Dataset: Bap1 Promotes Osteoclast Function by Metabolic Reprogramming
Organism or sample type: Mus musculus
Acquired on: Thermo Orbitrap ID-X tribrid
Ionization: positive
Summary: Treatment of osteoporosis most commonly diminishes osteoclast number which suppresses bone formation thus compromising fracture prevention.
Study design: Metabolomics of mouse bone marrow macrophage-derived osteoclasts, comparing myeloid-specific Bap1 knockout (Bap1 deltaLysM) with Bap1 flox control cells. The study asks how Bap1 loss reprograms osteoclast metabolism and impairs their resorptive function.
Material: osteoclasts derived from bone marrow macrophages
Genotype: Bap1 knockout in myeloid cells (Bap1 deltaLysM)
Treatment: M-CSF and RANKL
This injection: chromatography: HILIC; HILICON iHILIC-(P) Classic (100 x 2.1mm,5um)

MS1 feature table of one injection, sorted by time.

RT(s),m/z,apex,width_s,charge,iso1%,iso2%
254,194.085,5.3e4,20,-,-,-
254,203.103,5.2e4,20,-,-,-
254,142.061,2.9e4,38,-,-,-
254,224.059,2.7e4,11,-,-,-
254,107.060,2.1e4,52,-,-,-
254,138.066,1.9e4,25,-,-,-
254,760.585,1.8e4,20,-,-,-
254,111.080,1.8e4,16,-,-,-
254,137.096,1.6e4,45,-,-,-
254,336.202,1.5e4,23,-,-,-
254,202.109,1.5e4,22,-,-,-
254,225.135,1.4e4,47,-,-,-
254,168.077,1.4e4,32,-,-,-
254,141.091,9.7e3,45,-,-,-
254,137.071,9.5e3,34,-,-,-
256,272.197,1.2e5,7,-,-,-
256,202.082,1.1e5,7,1,23,-
256,123.080,8.2e4,79,1,16,-
256,435.208,7.8e4,11,1,16,-
256,459.156,6.9e4,7,-,-,-
256,258.181,4.6e4,11,-,-,-
256,300.290,3.9e4,14,-,-,-
256,174.124,3.2e4,11,-,-,-
256,455.181,2.4e4,13,-,-,-
256,384.188,2.2e4,11,-,-,-
256,319.304,2.1e4,14,-,-,-
256,162.113,2.1e4,14,-,-,-
256,310.176,2.0e4,22,-,-,-
256,786.600,1.8e4,11,-,-,-
256,732.554,1.7e4,20,-,-,-
256,344.182,1.6e4,11,-,-,-
256,113.048,1.6e4,9,-,-,-
256,473.265,1.5e4,13,-,-,-
256,680.480,1.5e4,29,-,-,-
256,365.207,1.4e4,29,-,-,-
256,398.204,1.4e4,13,-,-,-
256,528.296,1.3e4,14,-,-,-
256,108.056,1.2e4,32,-,-,-
256,758.570,1.1e4,11,-,-,-
256,274.165,9.6e3,20,-,-,-
